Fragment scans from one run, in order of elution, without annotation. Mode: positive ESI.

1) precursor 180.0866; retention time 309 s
| m/z | rel. int. |
|---|---|
| 60.046 | 22 |
| 82.066 | 1 |
| 84.045 | 6 |
| 85.029 | 3 |
| 88.040 | 11 |
| 94.030 | 1 |
| 102.056 | 40 |
| 103.040 | 4 |
| 120.066 | 100 |
| 121.070 | 3 |
| 126.056 | 4 |
| 148.061 | 7 |
| 162.077 | 19 |
| 180.087 | 76 |

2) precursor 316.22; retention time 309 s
| m/z | rel. int. |
|---|---|
| 86.097 | 45 |
| 120.066 | 4 |
| 132.102 | 12 |
| 157.134 | 69 |
| 158.138 | 4 |
| 171.150 | 3 |
| 180.087 | 65 |
| 181.090 | 2 |
| 185.129 | 100 |
| 186.133 | 6 |
| 203.140 | 23 |
| 245.187 | 4 |
| 284.071 | 14 |
| 316.224 | 12 |

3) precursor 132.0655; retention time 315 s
| m/z | rel. int. |
|---|---|
| 57.035 | 1 |
| 58.066 | 3 |
| 60.046 | 100 |
| 61.049 | 2 |
| 68.051 | 4 |
| 70.030 | 2 |
| 72.045 | 6 |
| 73.029 | 14 |
| 84.045 | 2 |
| 85.029 | 4 |
| 86.061 | 5 |
| 96.045 | 2 |
| 114.056 | 9 |
| 132.066 | 38 |

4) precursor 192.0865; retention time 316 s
| m/z | rel. int. |
|---|---|
| 59.050 | 23 |
| 85.029 | 20 |
| 86.061 | 71 |
| 97.029 | 10 |
| 100.077 | 11 |
| 114.056 | 8 |
| 127.040 | 15 |
| 128.071 | 29 |
| 132.066 | 24 |
| 145.050 | 19 |
| 146.082 | 100 |
| 149.072 | 9 |
| 174.077 | 40 |
| 192.088 | 53 |

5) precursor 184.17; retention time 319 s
| m/z | rel. int. |
|---|---|
| 58.066 | 1 |
| 72.045 | 7 |
| 83.050 | 1 |
| 86.097 | 5 |
| 101.060 | 2 |
| 102.092 | 87 |
| 103.096 | 2 |
| 104.108 | 63 |
| 105.111 | 3 |
| 128.108 | 100 |
| 129.111 | 4 |
| 184.170 | 58 |

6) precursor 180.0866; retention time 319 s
| m/z | rel. int. |
|---|---|
| 60.046 | 24 |
| 82.066 | 1 |
| 84.045 | 6 |
| 85.029 | 3 |
| 88.040 | 12 |
| 102.056 | 39 |
| 103.040 | 4 |
| 103.059 | 1 |
| 120.066 | 100 |
| 121.069 | 3 |
| 126.055 | 4 |
| 148.061 | 8 |
| 162.077 | 17 |
| 180.087 | 82 |

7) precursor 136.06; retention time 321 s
| m/z | rel. int. |
|---|---|
| 73.066 | 1 |
| 91.055 | 1 |
| 93.071 | 1 |
| 94.041 | 1 |
| 110.035 | 1 |
| 119.036 | 2 |
| 136.062 | 100 |

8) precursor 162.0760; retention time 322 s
| m/z | rel. int. |
|---|---|
| 57.071 | 2 |
| 72.045 | 4 |
| 74.061 | 3 |
| 84.045 | 13 |
| 88.040 | 20 |
| 89.061 | 3 |
| 94.030 | 2 |
| 102.056 | 100 |
| 105.034 | 9 |
| 126.056 | 5 |
| 130.050 | 2 |
| 131.050 | 5 |
| 144.066 | 5 |
| 162.077 | 69 |

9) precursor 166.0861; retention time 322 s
| m/z | rel. int. |
|---|---|
| 84.082 | 1 |
| 120.081 | 2 |
| 121.089 | 1 |
| 128.046 | 1 |
| 149.046 | 1 |
| 150.055 | 1 |
| 166.087 | 100 |

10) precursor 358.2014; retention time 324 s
| m/z | rel. int. |
|---|---|
| 86.097 | 8 |
| 135.081 | 5 |
| 161.096 | 13 |
| 173.097 | 2 |
| 183.114 | 1 |
| 191.107 | 100 |
| 192.110 | 6 |
| 200.140 | 19 |
| 228.135 | 15 |
| 240.233 | 5 |
| 330.920 | 5 |
| 341.220 | 1 |
| 342.204 | 1 |
| 358.203 | 36 |

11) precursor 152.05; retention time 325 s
| m/z | rel. int. |
|---|---|
| 58.066 | 11 |
| 59.074 | 16 |
| 60.078 | 1 |
| 67.965 | 1 |
| 89.061 | 6 |
| 93.071 | 1 |
| 107.086 | 1 |
| 111.067 | 3 |
| 111.092 | 1 |
| 134.060 | 9 |
| 135.064 | 1 |
| 152.048 | 100 |

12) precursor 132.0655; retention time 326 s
| m/z | rel. int. |
|---|---|
| 57.035 | 1 |
| 58.066 | 3 |
| 60.046 | 100 |
| 61.049 | 2 |
| 68.050 | 5 |
| 70.030 | 2 |
| 72.045 | 6 |
| 73.029 | 14 |
| 84.046 | 2 |
| 85.029 | 4 |
| 86.061 | 5 |
| 96.045 | 3 |
| 114.056 | 10 |
| 132.066 | 38 |

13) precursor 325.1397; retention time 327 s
| m/z | rel. int. |
|---|---|
| 70.030 | 5 |
| 74.097 | 4 |
| 85.029 | 5 |
| 129.066 | 6 |
| 137.060 | 10 |
| 142.050 | 12 |
| 145.050 | 4 |
| 177.055 | 5 |
| 203.071 | 10 |
| 248.093 | 8 |
| 266.103 | 18 |
| 308.114 | 100 |
| 309.118 | 8 |
| 325.141 | 52 |

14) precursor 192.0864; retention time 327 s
| m/z | rel. int. |
|---|---|
| 59.050 | 8 |
| 85.029 | 12 |
| 86.061 | 75 |
| 97.029 | 6 |
| 100.077 | 9 |
| 114.056 | 6 |
| 127.039 | 14 |
| 128.071 | 27 |
| 132.066 | 23 |
| 145.050 | 11 |
| 146.082 | 100 |
| 156.066 | 6 |
| 174.077 | 27 |
| 192.088 | 32 |

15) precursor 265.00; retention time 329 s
| m/z | rel. int. |
|---|---|
| 72.082 | 25 |
| 86.097 | 1 |
| 120.081 | 2 |
| 166.087 | 6 |
| 196.967 | 2 |
| 223.978 | 44 |
| 237.994 | 2 |
| 241.988 | 100 |
| 256.004 | 31 |

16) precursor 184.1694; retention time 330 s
| m/z | rel. int. |
|---|---|
| 72.045 | 8 |
| 86.097 | 4 |
| 102.092 | 33 |
| 103.095 | 1 |
| 104.108 | 11 |
| 128.108 | 100 |
| 129.111 | 5 |
| 184.170 | 25 |

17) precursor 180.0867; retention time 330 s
| m/z | rel. int. |
|---|---|
| 60.046 | 25 |
| 84.045 | 6 |
| 85.029 | 3 |
| 88.040 | 12 |
| 102.056 | 42 |
| 103.040 | 6 |
| 103.060 | 1 |
| 120.066 | 100 |
| 121.070 | 3 |
| 126.056 | 4 |
| 148.061 | 6 |
| 162.077 | 20 |
| 180.087 | 75 |

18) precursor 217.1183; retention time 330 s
| m/z | rel. int. |
|---|---|
| 72.082 | 66 |
| 86.061 | 3 |
| 111.045 | 4 |
| 118.087 | 4 |
| 129.056 | 3 |
| 132.066 | 4 |
| 137.072 | 7 |
| 144.067 | 3 |
| 155.071 | 7 |
| 156.066 | 12 |
| 173.093 | 59 |
| 199.109 | 3 |
| 200.093 | 3 |
| 217.120 | 100 |

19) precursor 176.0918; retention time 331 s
| m/z | rel. int. |
|---|---|
| 65.007 | 4 |
| 87.045 | 57 |
| 88.077 | 5 |
| 90.056 | 17 |
| 98.061 | 100 |
| 99.064 | 4 |
| 116.071 | 11 |
| 117.075 | 3 |
| 126.056 | 48 |
| 130.033 | 2 |
| 145.029 | 2 |
| 149.024 | 27 |
| 158.082 | 14 |
| 176.093 | 29 |

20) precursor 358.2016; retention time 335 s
| m/z | rel. int. |
|---|---|
| 72.082 | 3 |
| 86.097 | 6 |
| 132.102 | 1 |
| 135.081 | 5 |
| 147.078 | 1 |
| 161.097 | 14 |
| 173.096 | 1 |
| 191.107 | 100 |
| 192.111 | 7 |
| 200.140 | 11 |
| 228.135 | 6 |
| 240.234 | 7 |
| 330.921 | 2 |
| 358.205 | 38 |

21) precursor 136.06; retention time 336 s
| m/z | rel. int. |
|---|---|
| 91.055 | 1 |
| 94.041 | 1 |
| 108.045 | 1 |
| 119.050 | 1 |
| 136.062 | 100 |

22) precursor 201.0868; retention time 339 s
| m/z | rel. int. |
|---|---|
| 86.097 | 3 |
| 96.045 | 4 |
| 102.092 | 9 |
| 114.056 | 7 |
| 122.061 | 16 |
| 136.040 | 13 |
| 137.071 | 9 |
| 148.040 | 14 |
| 156.066 | 6 |
| 165.067 | 63 |
| 166.050 | 5 |
| 183.077 | 4 |
| 184.061 | 32 |
| 201.088 | 100 |

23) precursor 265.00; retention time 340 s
| m/z | rel. int. |
|---|---|
| 72.082 | 8 |
| 102.056 | 4 |
| 116.071 | 1 |
| 120.081 | 1 |
| 144.066 | 2 |
| 166.087 | 2 |
| 196.967 | 2 |
| 214.978 | 1 |
| 223.978 | 43 |
| 237.994 | 2 |
| 241.988 | 100 |
| 256.004 | 32 |

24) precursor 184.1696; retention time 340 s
| m/z | rel. int. |
|---|---|
| 72.045 | 8 |
| 86.097 | 3 |
| 102.092 | 26 |
| 104.108 | 1 |
| 128.108 | 100 |
| 129.111 | 4 |
| 165.067 | 2 |
| 184.170 | 21 |

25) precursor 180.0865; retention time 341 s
| m/z | rel. int. |
|---|---|
| 60.045 | 22 |
| 84.045 | 5 |
| 85.029 | 3 |
| 88.040 | 12 |
| 94.030 | 1 |
| 102.056 | 41 |
| 103.040 | 5 |
| 120.066 | 100 |
| 121.070 | 3 |
| 126.055 | 4 |
| 134.097 | 2 |
| 148.061 | 7 |
| 162.077 | 19 |
| 180.087 | 75 |

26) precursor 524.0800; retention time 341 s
| m/z | rel. int. |
|---|---|
| 154.050 | 4 |
| 178.050 | 6 |
| 180.066 | 100 |
| 181.070 | 4 |
| 207.053 | 6 |
| 212.038 | 4 |
| 214.000 | 11 |
| 241.995 | 42 |
| 256.010 | 8 |
| 279.062 | 5 |
| 281.078 | 15 |
| 282.085 | 6 |
| 313.050 | 4 |
| 524.081 | 64 |

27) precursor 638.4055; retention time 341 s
| m/z | rel. int. |
|---|---|
| 134.061 | 62 |
| 135.064 | 2 |
| 152.071 | 82 |
| 153.075 | 3 |
| 175.149 | 1 |
| 187.149 | 2 |
| 203.144 | 1 |
| 205.160 | 3 |
| 223.170 | 2 |
| 231.139 | 1 |
| 451.323 | 2 |
| 469.333 | 3 |
| 620.394 | 2 |
| 638.407 | 100 |

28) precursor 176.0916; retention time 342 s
| m/z | rel. int. |
|---|---|
| 65.007 | 1 |
| 70.066 | 2 |
| 87.045 | 59 |
| 88.048 | 1 |
| 90.056 | 18 |
| 98.061 | 100 |
| 99.064 | 3 |
| 116.071 | 10 |
| 126.056 | 49 |
| 127.059 | 2 |
| 130.123 | 1 |
| 149.024 | 6 |
| 158.082 | 15 |
| 176.092 | 30 |

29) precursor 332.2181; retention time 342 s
| m/z | rel. int. |
|---|---|
| 72.082 | 45 |
| 86.097 | 100 |
| 173.129 | 50 |
| 185.166 | 87 |
| 199.181 | 13 |
| 201.124 | 55 |
| 213.160 | 78 |
| 215.140 | 11 |
| 219.135 | 31 |
| 227.140 | 9 |
| 227.176 | 11 |
| 233.150 | 12 |
| 314.208 | 13 |
| 332.218 | 16 |

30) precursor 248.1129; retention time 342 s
| m/z | rel. int. |
|---|---|
| 72.082 | 35 |
| 104.054 | 4 |
| 117.055 | 3 |
| 132.066 | 19 |
| 150.059 | 15 |
| 159.092 | 3 |
| 188.071 | 5 |
| 190.072 | 2 |
| 201.103 | 6 |
| 202.108 | 100 |
| 203.110 | 5 |
| 230.102 | 3 |
| 232.082 | 2 |
| 248.114 | 35 |

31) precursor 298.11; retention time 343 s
| m/z | rel. int. |
|---|---|
| 101.061 | 1 |
| 130.939 | 3 |
| 147.065 | 1 |
| 152.057 | 100 |
| 153.062 | 3 |
| 166.073 | 28 |
| 167.077 | 1 |
| 187.002 | 10 |
| 194.028 | 6 |
| 195.030 | 1 |
| 240.033 | 2 |
| 243.064 | 2 |
| 280.119 | 1 |

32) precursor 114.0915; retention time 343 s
| m/z | rel. int. |
|---|---|
| 55.019 | 4 |
| 68.051 | 21 |
| 69.034 | 3 |
| 69.071 | 3 |
| 79.055 | 4 |
| 84.045 | 6 |
| 85.029 | 2 |
| 86.061 | 2 |
| 95.061 | 3 |
| 96.045 | 2 |
| 96.082 | 4 |
| 97.029 | 2 |
| 97.066 | 2 |
| 114.092 | 100 |

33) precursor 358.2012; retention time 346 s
| m/z | rel. int. |
|---|---|
| 86.097 | 7 |
| 121.065 | 3 |
| 135.081 | 4 |
| 147.077 | 2 |
| 161.097 | 12 |
| 173.097 | 3 |
| 189.124 | 2 |
| 191.107 | 100 |
| 192.110 | 6 |
| 200.140 | 6 |
| 227.177 | 2 |
| 228.136 | 3 |
| 240.233 | 5 |
| 358.205 | 41 |

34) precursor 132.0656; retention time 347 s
| m/z | rel. int. |
|---|---|
| 55.019 | 1 |
| 57.035 | 2 |
| 58.066 | 3 |
| 60.045 | 100 |
| 61.049 | 1 |
| 68.051 | 5 |
| 72.045 | 8 |
| 73.029 | 14 |
| 84.045 | 3 |
| 85.029 | 6 |
| 86.061 | 5 |
| 96.045 | 3 |
| 114.056 | 10 |
| 132.066 | 38 |

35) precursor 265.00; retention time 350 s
| m/z | rel. int. |
|---|---|
| 72.082 | 5 |
| 102.056 | 3 |
| 116.071 | 2 |
| 120.082 | 2 |
| 144.066 | 2 |
| 196.966 | 2 |
| 205.119 | 2 |
| 214.977 | 1 |
| 223.978 | 56 |
| 237.993 | 3 |
| 241.988 | 100 |
| 247.130 | 3 |
| 251.983 | 1 |
| 256.004 | 34 |

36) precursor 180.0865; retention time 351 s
| m/z | rel. int. |
|---|---|
| 60.045 | 25 |
| 84.045 | 5 |
| 85.029 | 3 |
| 88.040 | 11 |
| 102.056 | 38 |
| 103.040 | 5 |
| 120.066 | 100 |
| 121.070 | 3 |
| 126.056 | 3 |
| 144.066 | 1 |
| 148.040 | 2 |
| 148.061 | 6 |
| 162.077 | 18 |
| 180.087 | 73 |

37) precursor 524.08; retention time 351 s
| m/z | rel. int. |
|---|---|
| 154.050 | 5 |
| 178.051 | 5 |
| 180.066 | 100 |
| 181.070 | 5 |
| 207.053 | 7 |
| 212.038 | 5 |
| 214.000 | 10 |
| 241.995 | 41 |
| 256.010 | 8 |
| 279.062 | 4 |
| 281.078 | 15 |
| 282.085 | 7 |
| 313.050 | 4 |
| 524.081 | 61 |

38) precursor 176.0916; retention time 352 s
| m/z | rel. int. |
|---|---|
| 70.066 | 2 |
| 87.045 | 59 |
| 88.048 | 1 |
| 90.056 | 17 |
| 98.061 | 100 |
| 99.064 | 3 |
| 112.113 | 1 |
| 116.071 | 9 |
| 126.056 | 49 |
| 127.059 | 2 |
| 130.123 | 4 |
| 149.024 | 4 |
| 158.082 | 16 |
| 176.092 | 31 |

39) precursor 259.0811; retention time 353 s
| m/z | rel. int. |
|---|---|
| 69.035 | 34 |
| 81.034 | 3 |
| 85.029 | 8 |
| 97.029 | 100 |
| 98.033 | 3 |
| 99.045 | 3 |
| 109.029 | 2 |
| 115.040 | 3 |
| 127.039 | 15 |
| 141.102 | 2 |
| 145.050 | 6 |
| 193.050 | 4 |
| 223.061 | 3 |
| 241.071 | 3 |

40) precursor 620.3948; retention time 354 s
| m/z | rel. int. |
|---|---|
| 134.061 | 81 |
| 135.064 | 3 |
| 147.117 | 2 |
| 152.071 | 96 |
| 153.075 | 4 |
| 187.149 | 1 |
| 203.144 | 1 |
| 205.160 | 5 |
| 231.139 | 2 |
| 405.316 | 1 |
| 423.324 | 2 |
| 433.313 | 2 |
| 451.322 | 2 |
| 620.397 | 100 |

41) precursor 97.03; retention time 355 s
| m/z | rel. int. |
|---|---|
| 53.003 | 3 |
| 69.035 | 17 |
| 70.066 | 1 |
| 71.014 | 1 |
| 97.029 | 100 |

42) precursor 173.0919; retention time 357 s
| m/z | rel. int. |
|---|---|
| 84.045 | 35 |
| 85.029 | 6 |
| 96.045 | 4 |
| 101.072 | 4 |
| 109.077 | 9 |
| 115.040 | 4 |
| 116.108 | 4 |
| 123.118 | 3 |
| 128.071 | 4 |
| 128.108 | 5 |
| 137.072 | 17 |
| 155.082 | 6 |
| 156.066 | 47 |
| 173.093 | 100 |

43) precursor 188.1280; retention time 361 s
| m/z | rel. int. |
|---|---|
| 87.045 | 3 |
| 88.022 | 6 |
| 112.076 | 14 |
| 130.087 | 100 |
| 131.090 | 3 |
| 170.118 | 1 |
| 188.129 | 12 |

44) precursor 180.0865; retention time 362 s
| m/z | rel. int. |
|---|---|
| 60.045 | 25 |
| 84.045 | 5 |
| 85.029 | 2 |
| 88.040 | 10 |
| 102.056 | 38 |
| 103.040 | 5 |
| 120.066 | 100 |
| 121.070 | 3 |
| 126.055 | 4 |
| 144.066 | 1 |
| 148.040 | 3 |
| 148.061 | 7 |
| 162.077 | 18 |
| 180.087 | 72 |

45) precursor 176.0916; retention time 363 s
| m/z | rel. int. |
|---|---|
| 84.045 | 4 |
| 87.045 | 57 |
| 90.056 | 17 |
| 98.061 | 100 |
| 99.064 | 4 |
| 112.113 | 10 |
| 116.071 | 10 |
| 126.056 | 50 |
| 130.123 | 40 |
| 145.029 | 3 |
| 149.024 | 18 |
| 158.082 | 15 |
| 158.118 | 5 |
| 176.093 | 33 |

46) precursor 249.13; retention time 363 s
| m/z | rel. int. |
|---|---|
| 55.055 | 3 |
| 72.082 | 100 |
| 73.085 | 2 |
| 104.054 | 3 |
| 133.032 | 2 |
| 147.044 | 2 |
| 150.059 | 41 |
| 151.063 | 1 |
| 155.119 | 2 |
| 201.124 | 1 |
| 202.108 | 6 |
| 203.125 | 3 |
| 204.088 | 6 |
| 249.128 | 18 |

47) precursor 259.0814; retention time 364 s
| m/z | rel. int. |
|---|---|
| 69.035 | 36 |
| 81.035 | 4 |
| 85.029 | 8 |
| 97.029 | 100 |
| 98.033 | 4 |
| 99.045 | 3 |
| 109.029 | 3 |
| 115.040 | 2 |
| 127.040 | 15 |
| 145.050 | 6 |
| 193.050 | 5 |
| 223.061 | 3 |
| 241.071 | 3 |
| 259.081 | 2 |

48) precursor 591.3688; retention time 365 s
| m/z | rel. int. |
|---|---|
| 105.034 | 11 |
| 187.149 | 12 |
| 199.149 | 10 |
| 203.144 | 14 |
| 205.160 | 22 |
| 223.170 | 19 |
| 227.144 | 22 |
| 405.317 | 9 |
| 423.328 | 29 |
| 433.312 | 10 |
| 441.338 | 35 |
| 451.323 | 24 |
| 469.333 | 46 |
| 591.370 | 100 |

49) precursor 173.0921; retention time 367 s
| m/z | rel. int. |
|---|---|
| 57.035 | 3 |
| 84.045 | 38 |
| 85.029 | 6 |
| 96.045 | 4 |
| 110.061 | 3 |
| 114.056 | 3 |
| 115.040 | 4 |
| 126.056 | 3 |
| 137.072 | 18 |
| 138.056 | 4 |
| 155.082 | 4 |
| 156.066 | 51 |
| 156.101 | 3 |
| 173.093 | 100 |

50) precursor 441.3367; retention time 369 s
| m/z | rel. int. |
|---|---|
| 147.117 | 5 |
| 173.133 | 8 |
| 175.149 | 10 |
| 185.133 | 8 |
| 187.149 | 11 |
| 199.149 | 16 |
| 201.165 | 5 |
| 203.144 | 19 |
| 205.159 | 16 |
| 223.170 | 16 |
| 405.317 | 13 |
| 423.328 | 100 |
| 424.331 | 17 |
| 441.338 | 99 |

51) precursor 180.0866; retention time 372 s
| m/z | rel. int. |
|---|---|
| 60.046 | 25 |
| 84.045 | 5 |
| 85.029 | 3 |
| 88.040 | 9 |
| 102.056 | 38 |
| 103.040 | 6 |
| 120.066 | 100 |
| 121.070 | 3 |
| 126.056 | 4 |
| 147.045 | 2 |
| 148.039 | 3 |
| 148.061 | 6 |
| 162.077 | 17 |
| 180.087 | 71 |

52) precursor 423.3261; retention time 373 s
| m/z | rel. int. |
|---|---|
| 95.086 | 4 |
| 119.086 | 3 |
| 133.102 | 3 |
| 147.117 | 6 |
| 173.133 | 5 |
| 175.149 | 5 |
| 185.133 | 6 |
| 187.149 | 5 |
| 199.149 | 6 |
| 203.144 | 12 |
| 205.160 | 13 |
| 405.317 | 47 |
| 406.320 | 7 |
| 423.328 | 100 |

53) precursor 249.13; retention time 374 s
| m/z | rel. int. |
|---|---|
| 72.082 | 100 |
| 73.085 | 3 |
| 88.040 | 3 |
| 102.056 | 2 |
| 104.054 | 3 |
| 133.053 | 21 |
| 147.044 | 7 |
| 150.059 | 37 |
| 160.061 | 3 |
| 162.077 | 2 |
| 202.108 | 4 |
| 203.123 | 2 |
| 204.087 | 17 |
| 249.128 | 17 |

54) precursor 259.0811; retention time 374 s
| m/z | rel. int. |
|---|---|
| 69.035 | 37 |
| 81.035 | 3 |
| 85.029 | 9 |
| 97.029 | 100 |
| 98.033 | 3 |
| 99.045 | 3 |
| 109.029 | 3 |
| 115.040 | 3 |
| 127.040 | 15 |
| 145.050 | 7 |
| 193.050 | 4 |
| 223.061 | 2 |
| 241.071 | 3 |
| 259.082 | 2 |

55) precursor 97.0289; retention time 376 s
| m/z | rel. int. |
|---|---|
| 53.003 | 3 |
| 69.035 | 16 |
| 70.066 | 1 |
| 71.014 | 1 |
| 97.029 | 100 |

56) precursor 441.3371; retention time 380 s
| m/z | rel. int. |
|---|---|
| 147.117 | 5 |
| 173.133 | 8 |
| 175.149 | 8 |
| 185.133 | 9 |
| 187.149 | 10 |
| 199.149 | 15 |
| 201.164 | 5 |
| 203.144 | 18 |
| 205.159 | 16 |
| 223.170 | 16 |
| 405.317 | 10 |
| 423.327 | 97 |
| 424.331 | 15 |
| 441.338 | 100 |

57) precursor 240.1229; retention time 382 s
| m/z | rel. int. |
|---|---|
| 60.046 | 100 |
| 69.035 | 14 |
| 90.056 | 9 |
| 97.029 | 17 |
| 104.035 | 19 |
| 107.050 | 11 |
| 119.050 | 9 |
| 121.065 | 7 |
| 127.040 | 4 |
| 137.060 | 6 |
| 147.045 | 7 |
| 161.060 | 5 |
| 204.103 | 4 |
| 240.124 | 25 |

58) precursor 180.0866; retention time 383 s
| m/z | rel. int. |
|---|---|
| 55.019 | 4 |
| 60.046 | 25 |
| 84.045 | 5 |
| 85.029 | 3 |
| 88.040 | 12 |
| 102.056 | 36 |
| 103.040 | 7 |
| 119.050 | 3 |
| 120.066 | 100 |
| 126.056 | 4 |
| 147.045 | 7 |
| 148.061 | 7 |
| 162.077 | 18 |
| 180.087 | 70 |

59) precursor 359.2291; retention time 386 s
| m/z | rel. int. |
|---|---|
| 72.082 | 25 |
| 86.097 | 100 |
| 133.061 | 45 |
| 143.119 | 12 |
| 147.077 | 14 |
| 171.113 | 15 |
| 175.108 | 37 |
| 185.129 | 24 |
| 189.124 | 25 |
| 191.107 | 24 |
| 199.181 | 56 |
| 227.176 | 54 |
| 246.146 | 28 |
| 359.233 | 32 |

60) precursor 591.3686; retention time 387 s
| m/z | rel. int. |
|---|---|
| 105.034 | 10 |
| 187.149 | 13 |
| 199.149 | 10 |
| 203.144 | 13 |
| 205.159 | 21 |
| 223.170 | 19 |
| 227.144 | 20 |
| 423.328 | 26 |
| 433.312 | 9 |
| 441.338 | 31 |
| 451.322 | 27 |
| 469.333 | 53 |
| 573.360 | 9 |
| 591.370 | 100 |

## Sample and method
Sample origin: Avena barbata
MS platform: Q Exactive
Preparation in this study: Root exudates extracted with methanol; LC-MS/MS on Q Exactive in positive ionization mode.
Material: root exudate
Method: positive mode, MS/MS, Q Exactive
Time: 9 weeks
Extract: methanol
Setting: hydroponic culture
Title: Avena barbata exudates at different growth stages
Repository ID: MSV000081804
